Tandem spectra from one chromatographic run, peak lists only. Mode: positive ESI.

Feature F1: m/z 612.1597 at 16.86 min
73.0467: 7
74.0445: 6
99.0449: 26
107.0838: 6
147.0635: 13
148.0578: 5
161.0950: 9
207.0340: 58
208.0319: 25
221.0819: 14
223.0631: 95
265.0200: 12
266.9956: 16
267.9997: 10
281.0045: 9
281.0511: 100
281.8741: 4
297.0795: 13
341.0164: 8
355.0708: 97
356.0728: 16
357.0643: 20

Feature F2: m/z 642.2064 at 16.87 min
73.0474: 13
81.0702: 4
97.1009: 8
139.0358: 2
207.0303: 7
207.0654: 6
221.0848: 4
223.0625: 13
237.0782: 41
239.1039: 2
265.0160: 3
266.9987: 34
281.0500: 36
283.2356: 3
341.0163: 22
355.0697: 100
355.2980: 3
356.0707: 7
371.1012: 6
400.9873: 2
409.3269: 2
429.0917: 5

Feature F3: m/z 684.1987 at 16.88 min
45.0164: 25
73.0463: 56
147.0655: 75
207.0337: 24
221.0849: 21
221.7489: 6
223.0626: 22
267.0013: 14
274.1807: 12
281.0516: 81
326.9611: 17
341.0169: 100
341.3683: 6
355.0717: 57
400.9897: 8
401.9821: 8
413.0580: 10
415.0348: 7
429.0881: 30
429.4059: 7
475.0027: 6
498.0208: 6

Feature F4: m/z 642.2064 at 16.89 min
73.0473: 62
157.0821: 17
163.0563: 10
207.0296: 29
208.0315: 4
222.0843: 4
223.0657: 30
237.0816: 47
237.9589: 5
266.9984: 84
267.9919: 6
281.0505: 43
313.1216: 6
326.9668: 15
341.0178: 32
355.0700: 100
356.0752: 5
371.0971: 19
400.9832: 8
429.0888: 7
430.0830: 12
489.0559: 7

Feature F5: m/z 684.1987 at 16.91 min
65.0374: 4
73.0473: 65
147.0658: 30
167.0702: 4
183.1021: 7
207.0317: 16
208.0373: 8
221.0838: 26
224.0602: 4
266.9980: 14
281.0474: 14
341.0179: 100
342.0199: 9
355.0715: 43
400.9891: 11
415.0390: 9
429.0910: 40
430.0840: 5
431.0027: 4
458.9693: 7
475.0061: 6
489.0531: 4

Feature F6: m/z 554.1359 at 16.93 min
45.0156: 21
45.0319: 3
57.0681: 7
59.0307: 7
73.0470: 92
73.0822: 2
85.1019: 15
146.0700: 2
182.1172: 2
207.0327: 2
236.9517: 7
268.9757: 13
312.9485: 5
326.9629: 14
370.9368: 3
372.9524: 44
373.7036: 3
373.9547: 6
386.9702: 100
387.2133: 1
432.9831: 2
496.2846: 2

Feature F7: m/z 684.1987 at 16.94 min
73.0457: 41
74.0454: 11
142.1806: 3
147.0661: 35
147.1054: 2
148.0662: 5
207.0291: 27
221.0847: 22
223.0603: 4
242.0565: 2
281.0511: 34
324.9850: 4
333.2642: 3
341.0174: 100
341.3232: 2
342.0187: 10
354.8279: 3
355.0710: 25
400.9753: 8
415.2238: 2
429.0904: 27
489.0517: 4

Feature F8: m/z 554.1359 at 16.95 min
57.0691: 9
73.0474: 100
87.0420: 9
89.0595: 10
103.0745: 7
133.0478: 8
177.1241: 10
239.0019: 10
252.9798: 5
282.0490: 4
312.9540: 6
326.9658: 7
370.9365: 13
372.9544: 50
373.9597: 5
386.9681: 79
387.9680: 5
400.9813: 5
401.9874: 10
431.9350: 5
433.9862: 8
444.9576: 4

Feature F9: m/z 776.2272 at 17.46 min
147.0638: 11
223.0615: 15
224.0641: 6
266.9987: 27
281.0524: 78
282.0508: 11
324.9830: 5
326.9605: 3
341.0191: 50
341.7740: 4
355.0684: 100
356.0706: 13
371.1047: 27
371.9015: 4
429.0916: 25
430.0484: 8
430.0854: 7
503.1006: 15
504.1005: 6
507.9887: 5
519.1407: 3
547.4451: 4

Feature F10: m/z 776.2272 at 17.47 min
58.0223: 7
73.0474: 18
147.0649: 16
165.0773: 5
167.0550: 7
207.0301: 10
221.0843: 8
223.0648: 20
266.9971: 6
281.0511: 53
297.0793: 8
341.0201: 34
355.0708: 100
356.0736: 16
357.0620: 7
371.1004: 33
372.0986: 6
415.0324: 7
429.0872: 40
430.0942: 5
445.1151: 6
503.1086: 9

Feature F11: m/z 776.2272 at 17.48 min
73.0475: 43
149.0444: 21
176.1489: 6
207.0314: 10
222.0903: 3
223.0636: 53
266.9968: 11
281.0521: 67
297.0801: 3
314.9789: 3
341.0171: 33
343.8312: 2
355.0700: 100
355.2284: 3
356.0698: 12
371.1021: 90
415.0387: 15
429.0892: 36
430.1107: 3
445.1194: 20
462.9532: 6
489.1216: 4

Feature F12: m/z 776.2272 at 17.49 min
73.0466: 14
149.0436: 4
195.1016: 3
221.0818: 10
223.0645: 12
224.0840: 2
250.9722: 4
266.9981: 15
281.0497: 43
297.0797: 5
339.0385: 3
341.0185: 38
342.0138: 3
355.0707: 100
355.3598: 3
356.0666: 12
371.1010: 41
372.1008: 4
415.0366: 6
429.0866: 18
430.0891: 13
445.1194: 6

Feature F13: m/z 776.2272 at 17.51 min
73.0467: 15
147.0652: 6
167.0552: 7
223.0630: 24
266.9997: 31
268.0006: 5
281.0515: 35
282.0480: 7
297.0813: 6
324.9803: 3
341.0180: 35
355.0691: 100
355.8976: 4
356.0787: 16
371.1015: 42
372.1001: 9
406.1964: 4
415.0338: 5
429.0885: 43
430.0933: 14
445.1206: 4
503.1028: 5

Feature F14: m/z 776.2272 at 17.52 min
73.0463: 17
221.0864: 12
223.0625: 30
224.0666: 7
250.9677: 6
266.9972: 13
281.0495: 45
326.9615: 6
327.0981: 3
341.0180: 42
342.0112: 3
355.0698: 100
356.0673: 15
371.0994: 43
372.0963: 3
415.0367: 4
429.0874: 35
430.0901: 3
445.1124: 21
446.5243: 3
503.1049: 3
590.3678: 3

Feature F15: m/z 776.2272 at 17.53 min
73.0468: 7
73.0914: 3
147.0648: 20
149.0415: 8
221.0800: 6
223.0627: 36
266.9993: 10
281.0506: 65
297.0856: 25
299.8386: 4
324.9807: 11
341.0175: 67
341.0864: 9
341.2776: 4
355.0688: 100
355.3645: 6
356.0710: 11
371.0999: 43
372.0994: 12
415.0347: 11
429.0855: 59
503.1073: 10

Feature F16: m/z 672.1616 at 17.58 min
57.0690: 9
73.0481: 50
173.1172: 12
190.9976: 10
207.0286: 6
208.0293: 15
209.0475: 17
221.0832: 8
223.0637: 46
265.0238: 4
266.9980: 45
281.0504: 95
297.0822: 4
324.9804: 4
341.0197: 30
341.0528: 11
342.0509: 7
355.0701: 100
371.0976: 5
460.9483: 12
505.3906: 4
518.3004: 9

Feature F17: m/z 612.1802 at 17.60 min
57.0692: 20
59.0305: 23
73.0471: 100
135.1082: 4
154.8478: 4
211.1317: 10
252.9829: 16
254.9994: 9
281.0533: 15
307.9024: 3
341.0166: 16
355.0706: 19
358.9305: 4
359.8299: 3
372.9540: 28
386.9669: 23
391.2357: 3
432.9902: 10
446.9740: 46
460.9497: 24
461.3922: 3
461.9467: 5

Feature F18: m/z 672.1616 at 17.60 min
45.0327: 8
73.0467: 33
121.0974: 14
207.0319: 39
221.0845: 7
223.0633: 77
223.2033: 5
266.0194: 10
266.9986: 31
281.0510: 93
297.0812: 5
341.0166: 15
341.0514: 14
355.0695: 100
355.7831: 6
415.0379: 62
417.2357: 5
429.0889: 24
444.4791: 6
474.9894: 21
583.9545: 7
670.4874: 6

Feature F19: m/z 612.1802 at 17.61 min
73.0463: 100
201.1614: 2
252.9809: 4
266.9975: 9
281.0549: 18
283.0280: 10
309.1422: 3
326.9615: 7
355.0691: 16
370.9334: 7
372.9499: 7
386.9708: 59
387.3656: 3
387.9729: 3
388.9523: 12
432.9923: 42
444.9484: 4
446.9720: 69
460.9509: 13
461.3054: 3
461.9818: 6
481.1830: 2

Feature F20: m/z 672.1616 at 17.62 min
45.0145: 11
73.0487: 44
147.0655: 22
199.1117: 29
207.0246: 13
223.0643: 71
265.0191: 25
266.9987: 21
281.0524: 100
282.0507: 11
297.0815: 45
334.0055: 9
341.0194: 35
355.0688: 60
356.0710: 16
371.0926: 24
399.0002: 11
400.9837: 22
415.0391: 20
429.0889: 14
447.9326: 8
461.0227: 13

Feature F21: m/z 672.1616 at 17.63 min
73.0468: 53
203.1761: 41
207.0317: 73
209.0448: 25
217.1538: 11
221.0889: 31
223.0658: 27
257.7796: 4
266.9925: 5
281.0513: 90
297.0804: 41
297.1145: 8
297.9669: 8
327.9608: 10
341.0162: 35
355.0721: 100
371.0956: 23
415.0320: 77
415.2733: 5
460.9467: 11
474.9995: 6
477.0742: 12

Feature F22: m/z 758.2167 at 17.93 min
45.0327: 10
71.0474: 7
73.0443: 7
109.0638: 11
147.0660: 69
189.1613: 22
207.0309: 19
221.0834: 100
223.0616: 8
248.9863: 9
281.0528: 75
282.0555: 10
341.0184: 77
342.0168: 10
355.0681: 55
356.0698: 7
415.0361: 22
416.0371: 14
429.0926: 22
460.9579: 11
503.1066: 46
504.1021: 12

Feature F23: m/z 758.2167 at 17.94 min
45.0161: 21
73.0472: 46
147.0653: 33
207.0352: 16
221.0857: 51
222.0855: 9
281.0518: 100
295.0971: 6
326.9667: 15
341.0185: 74
355.0720: 46
356.1139: 5
369.1211: 16
400.9814: 9
415.0358: 45
416.0361: 8
422.3370: 5
429.0869: 39
430.0831: 6
460.9500: 7
467.9984: 7
503.1081: 30

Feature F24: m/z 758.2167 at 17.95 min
73.0469: 16
147.0661: 22
207.0312: 6
221.0849: 50
222.0861: 9
223.0629: 5
268.9727: 5
281.0520: 100
282.0551: 8
295.1065: 5
327.9638: 7
341.0166: 44
342.0122: 5
355.0680: 29
356.0686: 6
415.0373: 18
416.0328: 7
429.0826: 13
503.1109: 26
504.1041: 13
718.8902: 11
758.2142: 7

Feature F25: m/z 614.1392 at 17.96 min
59.0311: 32
71.0852: 18
73.0462: 100
89.0577: 6
133.0471: 14
252.9808: 19
282.0504: 5
299.0078: 23
312.9869: 14
313.9843: 4
386.9689: 70
387.9714: 10
432.9150: 20
432.9520: 7
444.9492: 4
446.9340: 51
446.9706: 46
447.1024: 6
447.3536: 6
460.9502: 8
461.9503: 7
492.9628: 4

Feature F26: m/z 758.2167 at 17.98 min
73.0459: 10
147.0663: 19
207.0311: 18
221.0828: 22
222.2556: 3
281.0500: 100
282.0215: 4
282.0449: 7
282.0678: 7
295.1014: 4
326.9634: 10
339.9488: 3
341.0178: 34
355.0692: 12
356.3305: 3
415.0371: 30
416.0378: 4
429.0887: 16
475.0017: 4
503.1072: 5
504.1086: 7
557.7462: 9

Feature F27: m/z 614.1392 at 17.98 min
73.0469: 100
119.0331: 5
299.0078: 4
312.9895: 43
326.9608: 7
370.9381: 13
372.9530: 12
386.9694: 99
411.0645: 5
430.9034: 6
430.9437: 6
432.9226: 31
432.9500: 20
432.9948: 9
446.9353: 50
446.9663: 53
447.9709: 6
448.9708: 4
460.9632: 6
461.9521: 11
492.9949: 9
511.2881: 5

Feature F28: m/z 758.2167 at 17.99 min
92.0551: 7
147.0648: 43
175.9764: 13
207.0332: 20
221.0840: 35
221.2657: 6
281.0517: 100
295.1032: 7
326.9624: 8
341.0174: 84
342.0134: 6
355.0677: 42
369.1185: 9
387.9605: 8
402.2158: 8
413.3836: 12
415.0352: 37
429.0917: 19
489.0487: 5
492.9933: 8
503.1103: 13
534.9750: 5

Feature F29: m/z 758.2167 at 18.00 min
73.0470: 32
119.0328: 12
147.0659: 42
221.0846: 43
248.9850: 10
266.9976: 9
281.0517: 85
282.0511: 14
341.0170: 100
342.0188: 5
355.0678: 44
356.0663: 18
415.0372: 44
416.0276: 8
429.0896: 42
445.1217: 5
474.9965: 6
503.1068: 61
504.0991: 7
550.2573: 4
673.1207: 8
713.2920: 5

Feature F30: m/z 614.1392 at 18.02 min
45.0145: 19
73.0469: 100
74.0436: 5
176.0783: 20
225.9821: 7
258.0919: 4
283.1683: 8
312.9860: 29
313.9829: 4
314.7802: 5
326.9666: 35
328.1944: 4
372.9555: 7
386.9708: 53
387.4041: 6
387.9710: 21
432.9174: 28
446.9372: 67
446.9706: 35
447.9299: 10
460.9169: 7
460.9497: 44

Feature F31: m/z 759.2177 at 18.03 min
73.0471: 12
147.0666: 56
148.0666: 15
207.0287: 14
221.0825: 18
222.0825: 22
267.9954: 15
281.0518: 100
282.0518: 57
283.0506: 16
327.9622: 7
341.0175: 56
342.0197: 42
355.0729: 16
356.0716: 18
371.1207: 18
415.0414: 35
416.0376: 70
429.0859: 16
430.0894: 28
503.1053: 9
504.1082: 33

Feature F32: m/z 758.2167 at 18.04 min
73.0462: 31
115.0668: 3
147.0661: 29
155.1016: 3
221.0821: 3
238.8586: 17
265.0161: 9
266.9955: 6
281.0501: 100
282.0515: 7
295.1012: 6
341.0168: 72
343.7317: 4
355.0672: 37
399.0020: 6
400.9850: 5
415.0342: 18
429.0876: 6
430.0868: 4
460.9475: 7
503.1046: 30
564.0756: 6

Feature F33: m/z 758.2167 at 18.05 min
73.0470: 15
147.0660: 29
207.0330: 17
221.0829: 19
223.0643: 7
266.9973: 10
281.0520: 100
295.1013: 6
341.0199: 30
341.1081: 8
342.0197: 6
355.0732: 11
355.1102: 3
415.0377: 13
416.0349: 6
429.0912: 21
430.0864: 3
445.1160: 2
475.0012: 9
503.1086: 5
504.1077: 5
758.2156: 2

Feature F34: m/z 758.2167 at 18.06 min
73.0463: 64
147.0650: 56
149.0439: 10
207.0339: 5
221.0868: 52
240.7390: 4
281.0505: 100
281.3374: 9
282.0520: 21
295.1036: 13
296.0080: 4
326.9678: 8
341.0182: 38
342.0151: 10
355.0693: 36
415.0388: 64
429.0894: 43
430.0914: 15
446.9626: 4
489.0515: 8
503.1101: 26
506.9804: 4

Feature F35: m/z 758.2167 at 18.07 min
73.0468: 22
147.0657: 47
207.0329: 23
221.0888: 16
266.9972: 24
281.0510: 100
282.0522: 6
295.0987: 7
296.0980: 6
326.9666: 12
341.0173: 89
341.4074: 4
355.0684: 33
356.0717: 6
415.0347: 21
416.0334: 5
429.0883: 14
429.7164: 4
430.0955: 6
491.3324: 3
503.1027: 14
503.2867: 4

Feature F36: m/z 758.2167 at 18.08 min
73.0486: 42
147.0654: 25
148.0680: 16
207.0323: 27
208.0354: 6
221.0833: 31
266.9962: 12
280.9922: 4
281.0526: 100
282.0505: 9
295.1011: 10
326.9671: 5
341.0175: 61
355.0705: 41
415.0351: 9
415.4155: 4
416.0382: 9
416.4162: 3
429.0863: 37
503.0462: 9
503.1037: 28
504.1098: 15

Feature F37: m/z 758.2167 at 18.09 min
73.0474: 11
147.0655: 26
148.0640: 5
207.0310: 8
221.0838: 44
223.0598: 6
237.0414: 8
266.9977: 4
281.0522: 100
282.0490: 4
295.1049: 11
326.9659: 6
341.0175: 59
342.0195: 14
355.0689: 19
415.0345: 38
416.0326: 4
429.0883: 26
430.0873: 9
503.1038: 12
504.1013: 4
703.1640: 4

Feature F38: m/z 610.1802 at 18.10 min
58.0224: 18
73.0461: 100
73.0973: 2
147.0658: 52
155.0758: 2
221.0832: 52
221.9443: 4
222.0849: 3
266.9985: 30
267.2459: 5
267.9961: 4
281.0490: 25
282.0284: 2
287.8670: 2
316.9496: 3
326.9668: 17
355.0710: 62
356.0748: 3
400.9933: 20
490.0410: 7
577.1395: 2
585.3807: 6

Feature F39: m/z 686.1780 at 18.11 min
73.0465: 24
207.0302: 36
221.0857: 17
221.1326: 3
223.0632: 53
252.9826: 4
265.0214: 8
266.9997: 16
281.0505: 74
281.7124: 3
297.0805: 15
341.0184: 29
355.0345: 5
355.0705: 100
355.2624: 3
355.4127: 3
356.0714: 14
371.0988: 3
429.0865: 15
430.0875: 11
431.0873: 12
581.9358: 4

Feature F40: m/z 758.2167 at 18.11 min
73.0456: 28
147.0649: 54
207.0305: 17
208.0329: 7
212.1693: 8
221.0875: 19
266.9978: 6
281.0510: 100
295.1009: 10
326.9660: 12
341.0154: 46
341.1011: 4
342.0207: 25
355.0694: 39
356.0859: 15
369.1137: 5
415.0362: 52
429.0874: 47
430.0888: 4
446.9331: 4
446.9753: 5
503.1042: 16

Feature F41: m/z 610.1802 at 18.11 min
73.0464: 65
74.0436: 2
85.0340: 3
147.0652: 11
189.0921: 5
191.0000: 2
221.0834: 30
222.0822: 9
266.9996: 44
267.9922: 3
281.0511: 47
295.1086: 6
311.2945: 5
326.9664: 12
347.2825: 2
355.0697: 100
355.8758: 2
356.6566: 2
400.9852: 22
401.2316: 2
415.0361: 15
490.0536: 3

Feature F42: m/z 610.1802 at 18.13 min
45.0145: 3
73.0470: 66
73.9949: 3
74.0449: 5
147.0634: 23
148.0658: 3
181.1233: 2
221.0831: 48
223.0607: 2
247.7534: 3
266.9975: 43
267.9930: 4
281.0504: 20
326.9631: 13
328.3369: 8
354.7821: 2
355.0703: 100
356.0699: 11
400.9848: 14
415.0351: 21
415.4084: 2
489.0516: 5

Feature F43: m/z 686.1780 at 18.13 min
73.0462: 8
147.0650: 6
207.0321: 20
223.0635: 100
223.1494: 2
266.9995: 10
267.9997: 6
281.0510: 74
282.0499: 2
291.3130: 2
297.0817: 6
341.0174: 13
343.0130: 3
353.2576: 2
355.0701: 76
356.0737: 9
371.0997: 25
372.0977: 4
400.9784: 2
429.0942: 23
430.0856: 2
461.9439: 5

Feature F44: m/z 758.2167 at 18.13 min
73.0466: 31
147.0650: 35
148.0685: 9
207.0302: 15
221.0840: 18
223.0653: 3
280.9918: 2
281.0502: 100
281.7229: 3
295.0981: 5
297.0438: 7
326.9617: 12
341.0186: 28
342.0123: 7
355.0690: 34
384.2398: 3
415.0372: 19
429.0882: 24
490.0482: 4
503.1038: 6
504.1060: 2
681.0956: 2

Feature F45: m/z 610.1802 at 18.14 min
45.0152: 3
73.0466: 100
95.0853: 10
147.0647: 26
207.0338: 11
212.1443: 5
221.0844: 32
221.1257: 3
265.0166: 3
267.0004: 51
268.1759: 6
281.0515: 40
281.9160: 2
282.2802: 3
326.9662: 12
341.0175: 3
355.0705: 99
356.0704: 6
384.9573: 5
400.9866: 29
415.0337: 6
489.0539: 7

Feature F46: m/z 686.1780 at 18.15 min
67.0770: 2
73.0467: 22
207.0350: 12
208.0321: 5
221.0824: 3
223.0636: 53
267.0000: 13
267.9995: 4
281.0517: 100
282.0575: 5
297.0837: 11
341.0167: 12
355.0703: 72
355.1697: 2
355.3642: 2
356.0707: 8
371.0992: 7
429.0877: 20
430.0924: 4
434.7819: 2
521.9515: 2
566.9017: 2

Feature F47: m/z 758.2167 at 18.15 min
73.0474: 42
147.0638: 66
207.0303: 19
221.0830: 62
223.0591: 6
266.9969: 5
281.0519: 100
282.0517: 19
295.0984: 5
297.1493: 8
321.1835: 3
333.6581: 5
341.0203: 60
355.0686: 84
370.2019: 4
415.0365: 49
429.0886: 37
474.9593: 7
503.1088: 38
505.1920: 4
563.0751: 10
758.2137: 9

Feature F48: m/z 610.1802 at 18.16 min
45.0323: 3
73.0467: 83
147.0646: 25
148.0674: 2
149.0433: 3
207.0305: 8
221.0845: 63
222.0862: 6
248.9883: 3
266.9982: 46
268.0016: 2
281.0502: 51
282.0541: 2
326.9669: 13
327.9617: 2
355.0700: 100
384.9463: 2
400.9830: 14
401.9750: 4
415.0386: 11
489.0489: 3
577.1194: 2

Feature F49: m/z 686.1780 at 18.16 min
73.0470: 4
133.0815: 3
147.0632: 7
147.1161: 3
207.0322: 54
208.0306: 4
221.0816: 10
223.0634: 66
223.7954: 3
224.0612: 6
266.9981: 12
281.0508: 100
282.0513: 11
297.0816: 7
298.0803: 8
341.0136: 14
355.0702: 92
356.0685: 18
371.1013: 30
415.0327: 6
429.0850: 7
520.9516: 11

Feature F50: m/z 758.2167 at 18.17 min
73.0471: 23
147.0656: 20
207.0320: 23
221.0850: 51
223.0364: 4
281.0514: 100
282.0492: 15
295.1030: 9
326.9664: 6
341.0172: 36
355.0696: 55
356.0748: 11
369.1248: 4
386.9629: 4
415.0364: 35
429.0867: 21
430.0908: 8
475.0054: 8
503.1088: 31
504.1049: 8
504.3088: 4
758.2144: 6

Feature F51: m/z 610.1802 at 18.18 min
73.0467: 100
89.0611: 4
147.0653: 48
149.0446: 6
191.1037: 2
205.0539: 2
207.0327: 3
221.0843: 100
223.0563: 2
266.9987: 73
267.7986: 2
268.0022: 4
281.0518: 35
282.0452: 2
324.9834: 2
326.9661: 11
355.0695: 100
356.0735: 6
357.0825: 2
400.9839: 23
415.0362: 15
489.0616: 2

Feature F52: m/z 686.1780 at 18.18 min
73.0460: 28
74.0469: 5
161.9368: 3
207.0323: 7
223.0641: 71
224.0649: 4
267.0001: 19
268.9952: 4
281.0509: 74
282.0520: 11
282.2080: 3
297.0852: 19
301.1792: 4
339.0334: 7
339.7587: 11
341.0187: 27
355.0710: 100
371.1015: 16
429.0909: 29
430.0907: 4
520.9505: 10
636.7908: 3

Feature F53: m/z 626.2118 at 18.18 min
57.0701: 4
73.0467: 66
119.8417: 2
149.0425: 2
191.1035: 5
207.0317: 15
209.9341: 5
223.0646: 53
265.0185: 7
266.9991: 66
268.0040: 2
281.0529: 49
282.0504: 5
297.0793: 3
341.0194: 46
342.0165: 4
355.0700: 100
355.2148: 2
356.0704: 8
371.1051: 4
388.9705: 3
429.0837: 4

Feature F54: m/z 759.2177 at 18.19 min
73.0472: 44
147.0645: 26
148.0636: 19
208.0332: 27
221.0851: 45
266.9989: 20
267.9965: 12
281.0513: 100
282.0518: 47
295.1037: 13
326.9653: 23
327.9627: 15
341.0201: 67
342.0195: 44
343.0132: 13
355.0697: 24
356.0707: 27
415.0351: 15
416.0353: 11
429.0865: 11
430.0911: 18
504.1104: 22

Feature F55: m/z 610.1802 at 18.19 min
58.0226: 3
69.0703: 4
73.0472: 66
87.0608: 2
129.1245: 2
147.0659: 32
149.0439: 4
207.0326: 8
221.0845: 55
222.0829: 5
267.0001: 61
268.0002: 4
281.0513: 48
295.1031: 2
325.3218: 2
326.9684: 14
339.0399: 2
355.0706: 100
356.0714: 2
400.9850: 20
401.9840: 3
415.0372: 6

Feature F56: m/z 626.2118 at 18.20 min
73.0475: 67
74.0499: 2
147.0663: 13
207.0315: 19
208.0288: 2
223.0637: 43
266.9983: 36
267.9984: 2
268.9788: 2
281.0517: 59
324.9879: 3
325.3249: 2
339.0396: 2
341.0186: 31
355.0706: 100
356.0729: 4
371.1018: 10
427.2173: 2
429.0836: 3
430.0878: 3
445.1234: 2
521.9565: 4

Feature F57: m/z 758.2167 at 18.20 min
45.0146: 11
73.0460: 44
147.0655: 29
207.0301: 8
221.0852: 24
266.9958: 6
281.0514: 100
295.0988: 4
297.0269: 6
327.9711: 13
341.0195: 77
342.0153: 9
355.0698: 33
356.0714: 12
400.9813: 10
415.0392: 24
429.0896: 48
430.0857: 8
475.0036: 3
503.1095: 12
563.0770: 7
564.9074: 4

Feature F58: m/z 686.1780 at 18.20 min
73.0461: 26
81.9234: 7
89.0587: 6
191.0009: 10
207.0351: 38
222.0846: 8
223.0630: 42
225.0414: 7
267.0006: 35
277.1909: 10
281.0497: 54
297.0846: 17
341.0181: 14
355.0703: 100
356.0736: 24
356.3708: 8
357.0629: 12
371.0984: 6
429.0909: 22
447.0082: 14
520.9540: 47
547.8124: 8

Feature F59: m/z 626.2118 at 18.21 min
73.0471: 77
147.0654: 12
207.0322: 30
208.0351: 4
221.0838: 3
223.0372: 2
223.0635: 70
250.9663: 3
256.2319: 2
265.0217: 5
266.9995: 49
268.0005: 5
281.0519: 59
282.0524: 9
297.0826: 3
341.0187: 58
342.0169: 3
355.0696: 100
355.8344: 2
371.1056: 12
388.9666: 3
429.0887: 10

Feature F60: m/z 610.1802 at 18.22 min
73.0469: 100
73.0973: 2
131.0347: 2
147.0654: 36
149.0434: 2
153.0679: 2
207.0311: 11
221.0835: 40
222.0835: 3
266.9993: 50
268.0001: 3
281.0544: 31
282.0527: 5
326.9663: 8
339.0370: 5
355.0697: 78
356.0678: 6
357.0706: 3
400.9862: 24
401.9849: 2
415.0332: 6
489.0553: 3

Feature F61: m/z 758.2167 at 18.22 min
73.0473: 31
111.1162: 14
123.1408: 5
147.0645: 37
155.1222: 16
207.0330: 12
208.0316: 7
221.0826: 43
280.9839: 6
281.0505: 100
282.0520: 38
295.1008: 12
341.0173: 40
342.0195: 9
355.0692: 44
355.9077: 3
369.1219: 5
415.0381: 36
416.0346: 11
429.0890: 53
503.1065: 17
758.2132: 12

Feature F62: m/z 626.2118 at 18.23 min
45.0158: 3
73.0471: 92
73.0961: 2
147.0659: 8
149.0423: 2
207.0323: 24
221.0840: 3
223.0643: 57
248.9894: 2
265.0183: 3
266.9999: 54
268.0013: 3
281.0518: 64
281.1177: 2
282.0523: 3
339.6522: 2
341.0190: 40
355.0703: 100
356.0714: 9
371.1017: 8
388.9621: 3
429.0875: 11

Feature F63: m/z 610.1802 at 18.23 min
59.0477: 2
69.0699: 3
73.0473: 77
147.0656: 39
149.0455: 4
207.0320: 13
221.0840: 51
248.9847: 2
266.9995: 66
268.0011: 5
281.0504: 51
282.0584: 3
326.9660: 11
327.9744: 3
341.0169: 5
355.0697: 100
356.0724: 8
371.1169: 2
399.3748: 2
400.9862: 17
415.0365: 5
416.0312: 2

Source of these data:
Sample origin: Sandwithia guyanensis
MS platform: 6520 Quadrupole Time-of-Flight LC/MS
Preparation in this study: Bark extract fractionated chromatographically; fractions analysed by LC-MS/MS in positive mode on an Agilent 6520 QTOF.
Sample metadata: material: bark; fraction: F13
Project: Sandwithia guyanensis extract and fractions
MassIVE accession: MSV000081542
